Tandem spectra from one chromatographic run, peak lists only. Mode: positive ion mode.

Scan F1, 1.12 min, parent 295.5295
125.022[126]
152.084[71]
155.144[139]
161.174[106]
164.960[107]
189.241[185]
195.178[104]
197.116[81]
211.056[410]
212.055[310]
220.084[145]
223.098[67]
237.011[590]
239.098[999]
240.178[119]
241.144[117]
251.752[100]
253.052[595]
253.822[109]
259.178[77]
263.084[89]
267.100[74]
267.308[78]
268.022[204]
271.803[162]
273.022[185]
273.820[140]
274.803[115]
275.706[90]
276.057[102]
277.092[436]
277.228[150]
277.990[68]
278.709[85]
278.922[387]
293.991[130]

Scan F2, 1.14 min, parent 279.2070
105.139[399]
121.053[457]
122.046[250]
134.868[558]
148.980[393]
155.064[319]
161.834[558]
164.053[276]
176.022[497]
178.991[699]
181.116[194]
189.085[280]
201.038[343]
204.816[576]
206.866[324]
210.959[201]
215.084[240]
219.028[448]
219.992[979]
222.084[319]
233.022[337]
233.861[481]
237.990[295]
240.866[175]
242.805[425]
243.119[413]
245.168[653]
249.834[245]
253.209[328]
255.835[205]
259.240[231]
260.272[448]
262.162[710]
263.161[999]
264.084[355]
276.740[211]

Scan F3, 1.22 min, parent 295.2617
110.147[247]
131.098[254]
137.164[370]
139.178[126]
155.147[158]
183.072[552]
209.084[128]
211.142[280]
224.926[239]
235.144[312]
237.084[123]
239.079[999]
240.166[149]
241.180[488]
244.990[150]
249.088[276]
249.943[306]
253.136[408]
257.991[134]
258.835[237]
261.147[142]
266.960[243]
268.303[149]
270.834[469]
271.849[583]
272.709[160]
274.939[170]
275.753[125]
276.086[194]
276.772[174]
277.041[799]
277.199[201]
278.061[190]
278.984[405]
282.960[225]
284.959[122]

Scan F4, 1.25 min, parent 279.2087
119.115[106]
121.052[172]
128.115[112]
130.115[149]
143.116[147]
158.021[106]
166.084[254]
167.107[144]
179.930[652]
180.188[268]
189.084[178]
200.772[277]
201.068[665]
204.016[145]
204.898[714]
209.084[119]
214.990[163]
219.023[999]
219.991[372]
234.022[165]
235.006[484]
235.928[245]
237.865[180]
241.959[196]
243.190[573]
245.115[104]
249.054[507]
252.302[146]
257.980[133]
259.993[758]
260.912[370]
261.112[114]
261.272[188]
262.897[188]

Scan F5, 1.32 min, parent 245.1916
101.084[124]
120.108[999]
121.020[56]
131.049[97]
137.147[173]
137.990[81]
144.090[285]
154.051[137]
161.147[220]
162.897[102]
172.866[141]
173.059[165]
175.196[85]
186.235[27]
186.896[45]
187.958[41]
188.991[76]
199.073[112]
199.788[173]
203.080[31]
203.961[70]
214.956[23]
215.180[198]
215.959[46]
217.098[874]
218.114[44]
219.932[216]
221.887[203]
225.833[47]
226.028[38]
227.014[116]
228.023[122]
228.244[216]
232.834[288]

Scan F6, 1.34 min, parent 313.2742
110.128[304]
123.132[310]
136.965[369]
144.053[376]
163.053[250]
172.098[545]
187.084[351]
193.991[486]
195.084[183]
236.241[304]
239.084[408]
251.834[276]
253.021[207]
253.278[228]
257.241[310]
265.897[271]
267.209[243]
268.010[327]
268.790[631]
271.907[907]
276.834[199]
278.708[172]
279.220[366]
285.900[743]
286.834[234]
293.914[999]
294.839[223]
295.193[741]
296.055[559]
296.256[459]
296.959[238]
298.029[525]
298.897[257]
299.928[389]
301.223[436]
308.897[233]

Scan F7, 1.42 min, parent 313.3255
109.109[304]
123.104[205]
165.026[579]
165.186[200]
173.022[234]
188.053[388]
195.178[448]
195.990[221]
213.085[262]
215.241[403]
231.897[215]
232.151[292]
233.805[333]
235.976[321]
249.084[353]
253.897[325]
254.060[247]
257.269[999]
271.115[270]
271.750[530]
272.179[237]
277.053[308]
283.865[310]
284.869[579]
287.025[226]
287.772[691]
292.772[248]
294.058[543]
294.238[221]
294.968[300]
295.967[752]
296.808[350]
297.953[518]
298.982[541]
299.307[351]
309.303[260]

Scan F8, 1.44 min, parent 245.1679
117.017[64]
118.116[123]
119.101[92]
120.148[999]
121.142[49]
131.064[258]
137.147[225]
138.076[156]
142.178[180]
144.080[321]
147.178[280]
161.114[115]
173.146[138]
175.927[73]
177.084[250]
181.146[61]
185.239[60]
186.204[529]
186.847[256]
187.215[76]
188.241[89]
198.959[375]
199.231[55]
199.988[520]
201.084[420]
204.194[339]
208.209[232]
215.115[223]
216.146[87]
216.849[334]
217.035[499]
218.897[163]
222.772[133]
226.199[218]
226.866[365]
238.054[270]

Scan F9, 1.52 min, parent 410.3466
134.137[197]
145.053[155]
162.092[360]
190.013[999]
191.040[114]
239.945[145]
283.164[784]
283.349[121]
284.147[205]
296.022[221]
318.679[109]
324.776[121]
333.098[115]
334.084[202]
335.022[148]
339.304[128]
340.272[114]
342.835[139]
348.087[123]
349.136[115]
357.836[158]
363.024[265]
366.034[195]
368.928[133]
369.221[113]
370.108[341]
375.112[115]
376.753[298]
383.988[197]
388.330[142]
390.212[108]
391.063[420]
393.072[131]
393.353[300]
404.678[128]
407.931[201]

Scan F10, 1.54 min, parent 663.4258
448.741[32]
459.209[35]
493.907[40]
494.338[34]
495.190[163]
496.079[34]
501.273[39]
523.429[32]
551.262[489]
552.239[162]
555.209[31]
566.834[30]
575.524[32]
597.942[40]
600.522[38]
602.772[40]
606.157[34]
607.279[999]
608.234[277]
608.454[55]
609.241[61]
610.471[45]
611.803[33]
614.428[36]
616.029[50]
616.760[37]
617.650[33]
618.145[34]
626.337[29]
630.022[34]
643.565[40]
644.003[40]
645.439[31]
647.362[74]
659.147[29]
661.867[39]

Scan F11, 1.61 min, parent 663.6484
181.960[42]
333.243[42]
419.871[38]
439.211[50]
452.147[33]
478.085[48]
489.678[32]
492.866[42]
495.218[117]
549.275[30]
551.306[443]
551.940[50]
552.231[267]
553.265[71]
588.018[39]
589.621[44]
591.241[36]
603.728[48]
607.259[999]
608.308[409]
609.300[170]
615.755[29]
617.015[36]
617.193[32]
617.763[31]
633.292[33]
633.949[54]
634.398[32]
634.986[90]
637.149[34]
639.724[30]
641.198[39]
643.586[40]
646.215[56]
647.268[39]
655.000[33]

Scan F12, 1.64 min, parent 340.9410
139.084[372]
151.071[999]
190.022[270]
193.959[293]
194.990[380]
200.241[770]
203.805[416]
215.274[280]
219.210[310]
226.116[292]
238.147[310]
256.795[373]
265.212[642]
265.960[451]
271.716[635]
281.866[422]
282.069[561]
297.022[292]
298.116[372]
298.939[562]
302.806[316]
303.272[476]
310.866[307]
312.022[402]
321.024[302]
321.277[298]
322.166[743]
323.166[388]
324.061[706]
325.084[314]
326.984[623]
327.970[412]
329.367[562]
335.053[341]
337.397[457]

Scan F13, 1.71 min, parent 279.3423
115.053[136]
117.075[297]
121.116[150]
142.022[256]
143.147[176]
148.897[144]
151.053[137]
163.095[231]
164.085[144]
166.085[305]
180.037[857]
184.053[179]
190.022[255]
193.053[310]
201.066[274]
205.077[227]
205.960[160]
211.084[351]
215.084[144]
219.041[439]
219.221[149]
220.095[165]
220.974[763]
231.084[139]
233.913[376]
234.158[186]
237.077[348]
245.229[709]
250.961[260]
258.745[178]
260.089[349]
260.897[225]
261.175[425]
262.053[455]
263.265[999]
276.742[392]

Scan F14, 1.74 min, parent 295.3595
129.990[352]
137.085[147]
145.178[121]
150.990[131]
161.022[114]
166.116[250]
211.076[353]
212.084[96]
233.927[162]
237.209[161]
238.989[615]
239.167[165]
240.178[180]
245.210[187]
245.959[290]
247.866[199]
249.053[154]
249.246[165]
249.909[333]
253.181[346]
253.866[168]
260.178[191]
265.900[87]
266.251[166]
266.897[120]
267.243[145]
267.947[389]
269.084[218]
270.741[194]
271.740[146]
273.768[449]
274.959[215]
276.087[180]
277.168[999]
278.176[640]
283.085[125]

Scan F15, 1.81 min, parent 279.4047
102.964[466]
117.115[301]
119.108[345]
133.022[285]
149.059[876]
158.990[165]
162.053[317]
165.197[289]
166.927[178]
174.803[263]
177.178[434]
179.939[231]
203.084[204]
205.090[655]
205.235[215]
217.084[675]
218.982[999]
219.977[331]
222.053[204]
234.049[798]
234.866[405]
236.084[207]
237.053[421]
239.803[209]
242.053[225]
243.209[312]
250.116[219]
250.990[164]
255.772[182]
257.813[185]
259.825[743]
260.948[195]
261.303[719]
263.174[777]
263.883[370]
276.773[245]

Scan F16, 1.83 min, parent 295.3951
101.053[210]
103.079[194]
109.036[312]
145.051[104]
149.156[242]
161.053[153]
170.053[183]
207.960[163]
211.163[400]
217.084[209]
218.115[100]
221.079[141]
223.014[999]
224.052[119]
231.053[108]
231.866[292]
235.897[134]
237.108[692]
239.063[483]
241.233[359]
243.209[111]
247.756[248]
248.028[332]
253.240[182]
254.150[188]
259.240[134]
260.178[169]
267.059[157]
267.308[197]
273.085[155]
275.915[154]
277.136[850]
278.176[348]
279.247[363]
293.304[141]
293.803[116]

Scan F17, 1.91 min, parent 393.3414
161.060[187]
227.147[189]
228.991[194]
251.118[322]
254.179[400]
261.960[404]
263.869[219]
268.189[693]
269.142[607]
270.087[390]
307.845[228]
309.038[406]
311.053[192]
321.084[282]
323.044[378]
334.895[202]
335.235[509]
339.110[275]
346.991[237]
349.116[266]
349.404[208]
349.922[209]
350.301[274]
351.092[256]
352.132[436]
360.869[286]
365.115[204]
372.262[222]
374.083[772]
374.776[442]
375.103[280]
376.179[999]
377.172[431]
377.436[220]
377.835[186]
391.181[387]

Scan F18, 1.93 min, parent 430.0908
225.931[133]
261.915[123]
266.053[116]
268.061[140]
291.866[104]
292.223[107]
294.085[102]
304.122[107]
310.104[999]
311.128[114]
313.928[116]
325.233[287]
326.058[111]
338.109[259]
352.001[140]
367.004[199]
367.928[107]
371.076[127]
371.839[116]
381.085[108]
383.178[127]
384.248[360]
385.104[400]
386.033[126]
389.098[216]
393.089[128]
402.022[292]
402.851[198]
403.151[171]
403.330[173]
407.997[160]
409.243[118]
410.269[270]
412.055[136]
413.430[135]
425.773[108]

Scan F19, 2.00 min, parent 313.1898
123.131[445]
129.146[146]
135.013[88]
151.053[76]
161.144[144]
169.114[86]
173.057[170]
175.053[106]
191.053[121]
196.959[100]
199.240[99]
203.084[125]
216.147[89]
219.209[243]
220.897[145]
239.011[97]
241.993[104]
245.244[161]
253.152[287]
253.996[123]
255.082[133]
257.175[999]
267.147[149]
270.987[142]
277.303[116]
278.740[77]
279.086[193]
292.277[244]
294.128[360]
294.866[104]
295.144[826]
296.081[344]
296.269[320]
296.702[334]
297.987[273]
304.272[205]

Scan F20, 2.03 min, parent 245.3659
120.137[999]
130.114[30]
132.172[22]
137.113[51]
138.105[130]
139.147[98]
144.036[193]
147.022[135]
154.084[74]
157.990[65]
172.052[41]
173.041[315]
175.116[102]
180.959[107]
185.054[131]
186.959[125]
189.035[190]
200.084[85]
202.209[145]
215.835[73]
216.834[62]
217.193[465]
221.832[47]
222.897[219]
226.811[108]
227.080[131]
227.865[60]
228.074[47]
228.216[29]
233.803[213]

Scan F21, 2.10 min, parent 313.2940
103.084[191]
139.115[170]
149.178[94]
153.115[96]
161.053[145]
173.991[182]
175.146[126]
179.075[130]
191.054[150]
193.970[271]
196.053[143]
203.021[112]
211.990[246]
216.928[95]
225.085[183]
238.959[161]
252.178[93]
254.043[373]
254.253[172]
266.990[110]
269.132[270]
269.741[252]
271.053[127]
277.083[832]
283.896[176]
284.202[217]
285.053[199]
286.047[350]
293.709[206]
294.070[205]
295.099[999]
295.979[307]
296.272[498]
297.096[535]
297.972[482]
310.086[243]

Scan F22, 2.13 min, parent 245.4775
120.141[873]
121.021[232]
138.147[207]
158.053[161]
161.178[108]
173.022[127]
185.053[467]
187.177[71]
187.928[122]
189.208[224]
190.241[257]
201.053[261]
203.904[546]
205.042[240]
214.053[139]
217.088[999]
218.990[87]
221.959[152]
223.917[179]
224.835[259]
226.906[23]
227.118[33]
228.084[151]

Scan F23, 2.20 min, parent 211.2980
136.053[136]
149.084[123]
154.989[111]
164.990[133]
182.073[22]
183.151[999]
190.770[110]
191.835[220]
192.866[66]
193.210[167]
194.170[364]

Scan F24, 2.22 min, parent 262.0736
132.164[198]
135.053[187]
135.964[346]
138.896[215]
141.926[511]
157.147[195]
157.951[999]
158.959[232]
165.084[229]
175.184[151]
175.896[406]
176.948[247]
177.868[422]
186.803[157]
188.012[201]
189.912[420]
203.922[933]
204.919[281]
206.959[144]
214.959[146]
216.959[147]
217.746[337]
217.924[402]
218.084[370]
221.862[572]
222.201[151]
231.928[277]
233.998[753]
234.971[879]
237.838[184]
242.818[272]
243.081[261]
243.914[236]
245.084[299]
246.055[240]
250.803[150]

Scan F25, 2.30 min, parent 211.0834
133.177[177]
150.991[402]
182.116[292]
182.990[407]
190.979[359]
191.182[603]
192.020[371]
192.986[999]
199.115[403]

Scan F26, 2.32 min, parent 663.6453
334.163[72]
399.178[48]
454.209[50]
474.014[59]
476.898[61]
495.281[84]
498.365[50]
551.235[668]
552.256[277]
553.239[127]
564.055[40]
574.991[41]
589.085[94]
593.866[42]
603.439[47]
607.345[999]
607.633[72]
608.268[386]
608.426[45]
608.712[47]
609.265[220]
609.959[43]
616.680[59]
623.616[45]
626.808[36]
632.209[37]
639.872[39]
640.242[51]
642.366[46]
642.994[38]
643.721[128]
644.137[34]
646.647[66]
647.353[83]
648.419[59]
653.678[53]

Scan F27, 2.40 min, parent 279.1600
106.084[61]
107.077[84]
109.084[191]
117.990[63]
122.147[144]
149.114[62]
154.058[66]
156.990[110]
157.865[87]
161.053[170]
166.178[107]
167.147[61]
173.116[110]
180.034[202]
189.209[114]
191.990[95]
199.896[161]
204.115[91]
219.036[999]
233.938[62]
234.155[127]
234.841[169]
235.005[84]
241.022[228]
242.835[128]
243.089[262]
245.194[80]
249.992[67]
251.990[212]
255.928[145]
257.012[183]
258.865[99]
260.135[263]
260.981[579]
262.022[97]
263.155[172]

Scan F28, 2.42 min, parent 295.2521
107.079[133]
123.116[386]
137.083[313]
161.116[253]
169.159[356]
181.897[228]
205.147[164]
206.991[338]
220.960[286]
223.148[380]
223.959[253]
235.028[420]
237.116[331]
237.994[490]
239.070[999]
241.866[199]
243.147[367]
249.021[176]
251.867[253]
252.866[130]
253.147[496]
253.740[142]
254.928[532]
256.897[356]
259.087[834]
261.022[175]
266.834[498]
267.206[158]
272.241[186]
274.776[284]
275.101[347]
276.022[200]
276.916[512]
277.157[693]
278.078[660]
288.053[184]

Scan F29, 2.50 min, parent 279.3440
146.053[152]
156.116[74]
159.115[239]
162.116[66]
165.053[206]
177.008[127]
179.957[46]
201.009[348]
203.927[51]
205.084[279]
218.053[97]
219.032[999]
219.978[58]
220.245[53]
220.866[73]
221.150[149]
225.866[78]
227.085[77]
232.835[137]
234.924[485]
236.077[101]
243.122[102]
245.147[300]
250.273[91]
254.025[110]
256.987[79]
257.991[164]
261.159[293]
261.937[275]
263.037[184]
263.318[361]
263.950[109]
264.928[58]

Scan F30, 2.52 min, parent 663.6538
335.209[40]
337.318[43]
373.852[65]
453.897[39]
475.779[58]
495.199[140]
496.213[44]
502.147[36]
507.772[49]
523.709[47]
529.076[82]
551.252[399]
552.250[265]
553.367[105]
573.055[43]
601.004[102]
601.643[51]
602.023[65]
607.279[999]
608.331[585]
609.366[98]
609.582[94]
610.897[47]
617.433[44]
617.884[38]
621.211[97]
633.962[51]
637.898[36]
640.558[52]
643.774[46]
645.806[38]
646.030[44]
648.459[38]
648.918[109]
653.928[75]
655.990[47]

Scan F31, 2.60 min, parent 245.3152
102.084[87]
117.053[77]
120.101[699]
121.083[40]
125.138[182]
131.022[80]
147.053[89]
166.116[112]
172.990[46]
174.991[202]
176.808[50]
179.115[27]
183.084[76]
186.877[129]
199.084[65]
200.084[142]
203.178[130]
203.866[93]
217.071[999]
217.928[88]
221.999[230]
226.141[52]
227.025[51]
229.050[64]
236.116[301]

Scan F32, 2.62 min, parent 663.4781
410.303[42]
417.465[54]
420.085[45]
443.524[47]
494.265[60]
495.267[220]
526.929[41]
527.866[50]
551.228[999]
551.431[107]
552.253[300]
553.241[47]
556.368[64]
578.897[59]
584.993[142]
596.400[65]
599.262[68]
600.115[46]
600.647[43]
607.236[893]
607.573[41]
608.232[395]
608.435[75]
608.805[60]
609.350[110]
610.741[97]
615.736[45]
616.810[42]
617.575[77]
626.105[44]
628.397[66]
638.713[54]
647.417[77]
652.753[42]
654.960[79]
660.772[55]

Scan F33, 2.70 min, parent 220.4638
144.834[107]
161.111[999]
163.115[48]
173.022[191]
178.082[57]
185.022[77]
201.177[57]
202.105[910]
203.079[308]

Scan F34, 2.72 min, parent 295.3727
105.991[299]
135.145[132]
145.084[264]
153.147[121]
160.959[131]
162.022[281]
169.084[300]
177.053[134]
181.960[183]
195.147[240]
198.116[284]
203.178[184]
211.166[999]
213.209[161]
220.115[212]
220.836[251]
223.074[205]
235.115[321]
236.005[330]
239.109[400]
248.051[234]
249.021[484]
249.222[186]
251.053[205]
253.134[617]
254.040[219]
259.070[655]
264.898[204]
265.896[127]
266.927[149]
270.334[187]
270.897[142]
274.853[179]
277.044[441]
277.294[621]
277.960[342]

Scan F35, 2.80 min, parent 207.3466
147.147[44]
151.113[37]
187.054[29]
187.928[40]
189.016[999]
190.013[111]
190.145[22]
190.960[108]

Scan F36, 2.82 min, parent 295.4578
138.053[226]
169.928[180]
179.115[229]
182.959[278]
192.990[222]
205.959[204]
210.999[255]
212.243[277]
218.928[215]
220.928[277]
223.186[518]
226.084[376]
231.990[170]
233.084[199]
233.964[134]
236.997[236]
247.985[208]
248.151[129]
248.856[236]
249.089[274]
253.211[282]
258.115[155]
259.085[403]
261.865[154]
267.978[464]
274.867[240]
276.074[331]
276.781[224]
277.158[999]
277.996[345]
278.990[650]
279.310[284]
279.925[316]
281.863[377]
291.682[497]
293.897[281]

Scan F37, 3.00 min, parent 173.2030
130.990[475]
154.990[999]

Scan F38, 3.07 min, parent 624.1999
339.147[254]
339.840[332]
389.053[378]
396.044[345]
400.492[416]
404.053[525]
413.084[271]
414.935[265]
434.034[999]
435.158[260]
452.898[257]
457.273[330]
457.934[298]
494.272[380]
526.172[487]
532.209[288]
563.944[570]
573.993[623]
576.684[600]
577.340[317]
577.760[292]
579.106[430]
586.678[428]
592.225[264]
596.888[261]
598.259[350]
600.790[397]
601.991[258]
603.336[427]
605.680[302]
606.221[251]
607.079[433]
607.339[874]
608.432[269]
613.241[337]
615.683[275]

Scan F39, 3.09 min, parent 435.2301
150.139[217]
246.053[194]
262.960[337]
264.070[192]
274.051[220]
282.902[195]
325.147[164]
340.365[278]
341.868[168]
346.030[313]
347.212[231]
349.772[373]
360.077[325]
369.928[575]
371.054[241]
374.948[277]
387.880[171]
389.876[249]
391.014[238]
392.314[299]
394.078[200]
400.064[271]
403.027[166]
405.896[269]
406.081[281]
406.680[214]
406.980[299]
409.099[192]
413.129[220]
416.200[258]
416.985[691]
418.014[691]
418.208[259]
418.905[372]
419.221[182]
427.498[999]

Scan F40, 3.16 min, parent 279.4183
110.051[171]
116.959[153]
121.053[75]
144.083[108]
149.178[220]
150.991[97]
157.991[250]
158.991[156]
165.080[98]
176.815[88]
177.217[228]
182.084[252]
191.084[164]
201.110[360]
205.990[236]
206.903[596]
209.084[92]
210.899[89]
216.979[237]
219.017[999]
220.142[627]
221.932[180]
232.897[131]
234.075[246]
234.746[174]
234.935[136]
243.204[290]
245.180[118]
249.304[217]
250.001[187]
254.054[157]
256.935[193]
259.991[129]
261.234[140]
262.929[133]
263.241[420]

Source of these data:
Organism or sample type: Fungi
Acquired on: amaZon X
Study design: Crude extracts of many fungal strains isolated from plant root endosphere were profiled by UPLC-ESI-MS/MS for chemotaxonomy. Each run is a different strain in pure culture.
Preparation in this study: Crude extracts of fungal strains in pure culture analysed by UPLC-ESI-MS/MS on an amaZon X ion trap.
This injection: method: UPLC-ESI-MS/MS, amaZon X; material: crude extract of pure fungal culture; setting: root endosphere isolate
Title: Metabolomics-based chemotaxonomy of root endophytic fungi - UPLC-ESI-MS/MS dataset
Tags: Endophytes, Fungi
